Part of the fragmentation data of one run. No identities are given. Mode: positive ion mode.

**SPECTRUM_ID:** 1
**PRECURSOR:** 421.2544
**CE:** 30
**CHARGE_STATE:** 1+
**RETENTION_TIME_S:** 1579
59.0603,100
65.4278,51
67.4136,48
73.6275,47
106.3764,56
137.8901,45
223.8894,52
274.5912,41

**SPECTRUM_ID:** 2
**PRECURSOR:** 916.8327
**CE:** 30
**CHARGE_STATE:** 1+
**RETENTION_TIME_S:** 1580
118.0659,93
603.5281,100

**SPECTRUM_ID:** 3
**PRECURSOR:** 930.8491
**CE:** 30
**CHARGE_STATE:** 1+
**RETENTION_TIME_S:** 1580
118.5985,92
118.7929,92
137.4948,99
749.9303,100

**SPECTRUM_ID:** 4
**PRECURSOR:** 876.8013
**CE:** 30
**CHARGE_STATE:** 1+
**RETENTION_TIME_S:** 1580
101.3785,100
630.4916,100

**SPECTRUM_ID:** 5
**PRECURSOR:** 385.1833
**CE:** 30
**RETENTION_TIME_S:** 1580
88.1126,51
97.0643,68
109.0645,100
117.8678,47
121.0517,35

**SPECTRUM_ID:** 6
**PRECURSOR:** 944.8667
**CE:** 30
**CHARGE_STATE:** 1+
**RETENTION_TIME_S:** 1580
213.4908,89
499.4557,100

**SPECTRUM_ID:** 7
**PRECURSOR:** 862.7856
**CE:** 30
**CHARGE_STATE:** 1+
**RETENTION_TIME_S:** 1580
94.2012,82
107.3130,98
129.3715,96
176.3354,88
353.5673,87
807.7892,100
841.2859,97

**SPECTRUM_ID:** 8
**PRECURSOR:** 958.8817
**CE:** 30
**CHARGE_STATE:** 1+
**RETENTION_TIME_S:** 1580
211.8787,77
348.9600,76
406.0853,78
521.6192,100

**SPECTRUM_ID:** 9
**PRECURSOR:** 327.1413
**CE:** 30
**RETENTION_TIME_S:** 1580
133.5499,80
148.7994,76
149.3527,91
212.1626,100
219.5095,88
295.7835,86

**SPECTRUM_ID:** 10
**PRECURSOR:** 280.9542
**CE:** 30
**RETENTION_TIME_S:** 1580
61.0909,6
104.9920,100
106.0477,5

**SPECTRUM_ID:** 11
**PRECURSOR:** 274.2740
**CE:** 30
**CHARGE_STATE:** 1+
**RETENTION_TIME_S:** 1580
107.9667,100
116.3532,63
220.8583,70

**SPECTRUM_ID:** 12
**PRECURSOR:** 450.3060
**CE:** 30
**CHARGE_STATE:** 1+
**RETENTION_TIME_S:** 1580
59.0603,60
60.0809,37
68.9563,33
68.9611,39
88.1118,70
97.0542,37
104.9923,100
405.2711,38

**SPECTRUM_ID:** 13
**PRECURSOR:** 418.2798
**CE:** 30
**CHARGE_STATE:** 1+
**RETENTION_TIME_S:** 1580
88.1122,100
155.8170,38
216.1669,38
370.7380,38

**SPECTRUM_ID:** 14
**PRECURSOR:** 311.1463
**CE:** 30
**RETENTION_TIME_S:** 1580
172.8742,58
226.8385,54
258.1222,55
311.1469,100

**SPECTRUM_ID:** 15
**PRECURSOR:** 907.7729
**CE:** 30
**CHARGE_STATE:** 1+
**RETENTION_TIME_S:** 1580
726.0845,25
907.7713,100

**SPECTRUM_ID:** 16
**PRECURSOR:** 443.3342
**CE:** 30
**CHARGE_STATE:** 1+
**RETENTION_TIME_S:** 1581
59.0605,17
80.8808,16
202.7766,18
412.0573,14
443.3350,100

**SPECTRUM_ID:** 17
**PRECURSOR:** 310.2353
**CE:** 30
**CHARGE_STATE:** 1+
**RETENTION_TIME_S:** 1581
63.6412,100
74.8485,80
116.0527,94
118.8317,82
174.7036,85

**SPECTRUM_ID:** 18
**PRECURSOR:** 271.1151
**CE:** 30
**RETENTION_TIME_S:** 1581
75.0361,9
104.9921,100
106.9967,20
107.9663,46
140.1049,26
154.1207,22
157.1201,8

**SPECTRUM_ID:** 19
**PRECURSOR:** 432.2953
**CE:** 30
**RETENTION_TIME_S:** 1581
88.1120,6
104.9920,94
186.9951,100
268.9986,18

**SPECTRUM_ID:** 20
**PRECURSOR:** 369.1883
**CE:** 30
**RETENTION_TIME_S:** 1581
59.0600,16
78.9117,17
104.9923,100
123.0414,20
146.9123,29
183.0633,16
205.0446,19
311.0289,18
334.1369,16
339.8099,16

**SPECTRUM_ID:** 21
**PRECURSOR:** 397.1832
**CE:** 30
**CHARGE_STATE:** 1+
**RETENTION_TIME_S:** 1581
51.2245,65
69.8558,59
76.1574,73
151.1206,61
201.2538,64
319.4160,77
350.6189,64
397.1787,100

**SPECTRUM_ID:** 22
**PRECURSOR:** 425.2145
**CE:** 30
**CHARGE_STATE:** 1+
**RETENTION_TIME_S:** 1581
81.8998,90
120.9860,93
265.9352,100
320.1304,97

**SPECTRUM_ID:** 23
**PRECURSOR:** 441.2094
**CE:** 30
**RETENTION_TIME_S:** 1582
51.0963,89
56.3163,94
75.8717,100
120.5484,94
157.7109,92
194.4471,93

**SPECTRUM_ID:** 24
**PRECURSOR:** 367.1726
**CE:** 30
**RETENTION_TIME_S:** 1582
104.9920,100
120.9666,23
120.9873,36
131.1295,20

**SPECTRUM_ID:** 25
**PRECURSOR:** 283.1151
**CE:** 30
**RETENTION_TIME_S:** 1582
104.9920,100
118.9714,23
164.8259,6
262.0876,7
283.1154,15

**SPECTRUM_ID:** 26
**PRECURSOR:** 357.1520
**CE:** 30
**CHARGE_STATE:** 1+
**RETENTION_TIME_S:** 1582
51.9065,77
52.8964,76
59.0606,100
94.8564,81
102.1275,95
192.8853,77
198.1731,83
272.9400,90

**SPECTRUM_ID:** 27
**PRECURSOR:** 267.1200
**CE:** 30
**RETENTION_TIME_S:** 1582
52.5238,42
81.2658,44
85.5659,43
92.1226,41
110.1999,43
220.1854,41
267.1208,100

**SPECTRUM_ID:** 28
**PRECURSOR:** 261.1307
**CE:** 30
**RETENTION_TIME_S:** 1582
53.7157,36
261.1313,100

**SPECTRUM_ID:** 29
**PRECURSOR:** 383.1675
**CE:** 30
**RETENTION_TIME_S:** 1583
137.0581,87
260.7872,100
377.2147,81

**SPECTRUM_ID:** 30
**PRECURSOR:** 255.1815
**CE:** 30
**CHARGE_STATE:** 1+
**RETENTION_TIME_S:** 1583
104.9927,23
108.0027,20
157.1782,22
170.1286,41
173.0182,32
255.1809,100

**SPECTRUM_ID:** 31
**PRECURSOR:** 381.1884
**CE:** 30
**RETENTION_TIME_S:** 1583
71.0403,45
106.1069,42
209.0793,49
245.9609,41
381.1920,100

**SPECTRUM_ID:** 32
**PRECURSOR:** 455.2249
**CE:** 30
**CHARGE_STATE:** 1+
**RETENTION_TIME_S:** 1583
51.0605,81
59.0604,94
68.9493,89
182.9384,89
234.2793,100
296.7837,87

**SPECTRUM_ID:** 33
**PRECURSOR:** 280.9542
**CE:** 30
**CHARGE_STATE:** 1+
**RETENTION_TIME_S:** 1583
97.0359,7
104.9921,100
118.9720,19
209.0775,12

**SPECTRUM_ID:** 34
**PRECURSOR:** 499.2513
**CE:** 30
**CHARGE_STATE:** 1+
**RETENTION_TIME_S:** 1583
59.0603,90
97.0833,66
128.9530,100
212.9919,67
289.9085,76
295.1521,70
385.2141,76

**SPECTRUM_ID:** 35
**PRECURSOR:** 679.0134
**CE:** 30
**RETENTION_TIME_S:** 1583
186.9959,52
197.7635,33
200.0372,32
268.9981,100
283.9279,34
591.0947,41

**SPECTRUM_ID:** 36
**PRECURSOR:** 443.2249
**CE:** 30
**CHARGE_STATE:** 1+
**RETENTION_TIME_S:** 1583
58.0229,74
59.0602,97
88.1118,100
110.0429,72
135.0332,81
139.8722,76
156.0431,86
177.7859,90

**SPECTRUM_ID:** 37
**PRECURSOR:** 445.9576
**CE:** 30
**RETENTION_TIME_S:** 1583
57.0308,16
88.1122,59
97.8663,19
104.9923,100
230.8416,19
355.1930,18

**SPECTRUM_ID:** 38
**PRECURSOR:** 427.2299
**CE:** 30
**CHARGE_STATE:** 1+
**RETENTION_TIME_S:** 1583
80.1152,39
104.9921,69
262.9815,100
420.1469,41
427.2249,47

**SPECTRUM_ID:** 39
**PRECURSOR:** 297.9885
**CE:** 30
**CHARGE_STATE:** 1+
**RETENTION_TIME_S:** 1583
94.7936,35
133.9824,100

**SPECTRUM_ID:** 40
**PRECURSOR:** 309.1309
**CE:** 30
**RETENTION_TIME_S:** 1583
203.1533,34
205.9983,31
309.1310,100

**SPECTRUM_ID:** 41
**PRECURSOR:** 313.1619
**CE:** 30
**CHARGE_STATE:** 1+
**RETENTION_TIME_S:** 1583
59.0603,31
62.9817,100
149.0190,24
183.0631,21
313.1627,32

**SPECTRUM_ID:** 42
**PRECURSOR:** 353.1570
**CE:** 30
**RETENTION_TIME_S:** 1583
53.0060,34
56.9173,32
104.9921,95
136.8385,30
186.9960,100
271.8453,36
353.1552,55

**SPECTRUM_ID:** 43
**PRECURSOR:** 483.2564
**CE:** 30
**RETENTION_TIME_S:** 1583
89.0604,79
104.1120,84
129.8834,83
130.0050,100
211.2056,81
332.7706,76

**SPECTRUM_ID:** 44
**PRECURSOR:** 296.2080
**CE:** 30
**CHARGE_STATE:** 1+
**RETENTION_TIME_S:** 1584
87.8857,10
128.9537,22
211.1560,27
238.1032,11
278.2585,11
296.2075,100

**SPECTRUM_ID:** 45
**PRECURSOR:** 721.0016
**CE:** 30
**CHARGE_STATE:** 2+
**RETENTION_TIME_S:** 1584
228.9836,100
392.9895,31

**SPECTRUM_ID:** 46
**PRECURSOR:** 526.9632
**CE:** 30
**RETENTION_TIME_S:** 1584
89.0599,49
99.1344,25
104.9924,100
133.0860,57
186.9953,52
280.9512,30
305.7928,26

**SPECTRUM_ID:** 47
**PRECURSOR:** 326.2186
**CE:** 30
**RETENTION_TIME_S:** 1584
86.0601,28
88.1120,43
312.9815,34
314.0066,31
326.2186,100

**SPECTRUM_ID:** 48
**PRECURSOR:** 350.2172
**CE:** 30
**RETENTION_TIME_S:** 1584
104.9921,100
186.9952,88
268.9986,9

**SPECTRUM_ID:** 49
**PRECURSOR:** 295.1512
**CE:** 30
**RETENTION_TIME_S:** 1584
123.0800,67
128.9539,54
135.9880,60
149.0756,56
274.9568,61
295.1531,100

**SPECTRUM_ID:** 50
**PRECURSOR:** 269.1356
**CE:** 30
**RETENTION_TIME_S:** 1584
104.9921,100
186.9951,12

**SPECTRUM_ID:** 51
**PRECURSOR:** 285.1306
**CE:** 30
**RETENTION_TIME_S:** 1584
104.9920,44
120.9661,48
120.9869,100
153.8343,18
170.1055,23

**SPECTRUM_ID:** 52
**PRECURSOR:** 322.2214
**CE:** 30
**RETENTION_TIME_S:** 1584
54.9992,71
62.5892,73
73.5184,100
101.0580,98
314.2759,80

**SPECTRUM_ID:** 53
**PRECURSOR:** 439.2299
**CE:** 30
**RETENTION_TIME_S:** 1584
100.1199,79
103.1096,86
186.9964,85
227.2491,88
284.0321,79
405.9069,98
439.2341,100

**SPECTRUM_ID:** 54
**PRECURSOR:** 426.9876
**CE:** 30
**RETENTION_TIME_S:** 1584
55.9380,58
59.0604,67
262.9812,100
313.8798,62
352.2450,60
370.0937,57

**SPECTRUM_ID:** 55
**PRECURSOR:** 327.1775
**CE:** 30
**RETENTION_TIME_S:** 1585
72.2202,100
123.0418,93
158.9831,76
170.6638,82

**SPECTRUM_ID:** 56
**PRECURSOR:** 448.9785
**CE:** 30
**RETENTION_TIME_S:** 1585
58.9545,17
59.0603,100
88.1118,94
125.9700,20

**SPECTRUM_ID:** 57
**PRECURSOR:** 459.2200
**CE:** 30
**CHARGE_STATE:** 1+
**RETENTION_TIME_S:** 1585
59.0603,100
128.9537,31
283.8604,31
318.1362,31
373.6883,38

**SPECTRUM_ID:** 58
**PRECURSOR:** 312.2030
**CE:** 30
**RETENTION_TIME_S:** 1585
62.9818,100
125.3045,31
193.0726,32
312.2007,43

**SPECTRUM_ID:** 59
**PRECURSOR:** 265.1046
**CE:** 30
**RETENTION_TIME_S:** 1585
62.9755,34
100.1173,36
223.0680,36
265.1036,100

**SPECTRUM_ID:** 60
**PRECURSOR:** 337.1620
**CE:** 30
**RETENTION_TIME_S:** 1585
58.2714,78
58.7083,100
60.9406,85
68.7937,75
173.0192,77

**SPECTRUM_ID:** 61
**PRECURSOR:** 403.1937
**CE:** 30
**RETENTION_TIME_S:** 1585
59.0603,100
76.9915,35
88.1120,62
199.8864,40

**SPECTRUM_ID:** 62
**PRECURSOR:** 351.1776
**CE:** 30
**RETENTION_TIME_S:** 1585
104.9921,100
186.9952,96
268.9969,5
351.1807,5

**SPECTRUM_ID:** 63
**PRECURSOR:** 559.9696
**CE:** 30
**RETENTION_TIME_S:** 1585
88.1119,100
228.9833,77
505.2883,67
516.8447,66
543.9067,79

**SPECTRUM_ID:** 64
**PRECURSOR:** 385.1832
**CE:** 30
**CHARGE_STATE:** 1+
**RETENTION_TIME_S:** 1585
59.0605,45
61.0530,47
88.1119,69
97.0649,100
109.0642,62
137.0579,53
137.9895,44
270.3333,50
349.8449,47

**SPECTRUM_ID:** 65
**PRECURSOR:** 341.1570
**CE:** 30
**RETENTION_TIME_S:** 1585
56.9525,42
73.0351,39
153.1919,44
252.0291,52
341.1562,100

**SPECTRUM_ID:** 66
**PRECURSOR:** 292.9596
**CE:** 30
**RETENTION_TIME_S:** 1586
66.0904,8
128.9534,100
176.1113,10

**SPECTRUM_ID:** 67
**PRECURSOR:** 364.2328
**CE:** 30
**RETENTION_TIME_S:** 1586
53.0574,19
63.1961,18
64.9439,16
104.9921,100
245.3326,19
267.5634,18

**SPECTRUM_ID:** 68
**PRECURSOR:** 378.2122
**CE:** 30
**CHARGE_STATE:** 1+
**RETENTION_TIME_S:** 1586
88.1121,66
99.0436,47
128.9529,100
232.9372,46

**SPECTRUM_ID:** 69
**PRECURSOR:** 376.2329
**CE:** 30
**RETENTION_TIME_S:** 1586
59.0603,84
69.0595,53
88.1124,100
127.0896,52
168.0084,56
174.9748,61
320.9044,63

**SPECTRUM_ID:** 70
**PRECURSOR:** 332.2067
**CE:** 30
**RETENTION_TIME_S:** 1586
50.0679,31
74.9941,30
88.1117,54
164.9207,100
241.1053,35

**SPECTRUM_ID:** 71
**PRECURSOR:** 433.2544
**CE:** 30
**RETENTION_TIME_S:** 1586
59.0604,50
104.9920,100
186.9954,92
195.8866,13
268.9980,15
422.1697,12

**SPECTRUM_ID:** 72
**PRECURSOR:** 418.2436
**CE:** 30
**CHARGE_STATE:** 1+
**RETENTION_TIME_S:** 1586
59.0604,37
88.1119,100
123.8312,40
154.1763,35
274.1598,36
304.6700,37

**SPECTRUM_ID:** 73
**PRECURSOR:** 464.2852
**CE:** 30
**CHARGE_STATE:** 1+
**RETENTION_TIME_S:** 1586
53.7948,75
58.9436,72
75.3671,78
78.6204,75
88.1119,100
89.4349,68
119.4872,70

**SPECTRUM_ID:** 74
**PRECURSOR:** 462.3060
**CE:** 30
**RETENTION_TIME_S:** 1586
52.1218,28
59.0605,47
88.1120,100
144.4911,27
157.0878,26
316.5679,25

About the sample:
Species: Caenorhabditis elegans
MS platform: Thermo Orbitrap ID-X Tribrid
Study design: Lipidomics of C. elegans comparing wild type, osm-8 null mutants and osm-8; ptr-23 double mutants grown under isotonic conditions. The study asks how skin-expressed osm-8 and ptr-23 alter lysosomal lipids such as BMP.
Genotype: wild type
Method: positive mode lipidomics, C18
Material: whole worms (day 1 adults)
Time: day 1 adult
Medium: NGM plates with OP50, 51 mM NaCl
Study: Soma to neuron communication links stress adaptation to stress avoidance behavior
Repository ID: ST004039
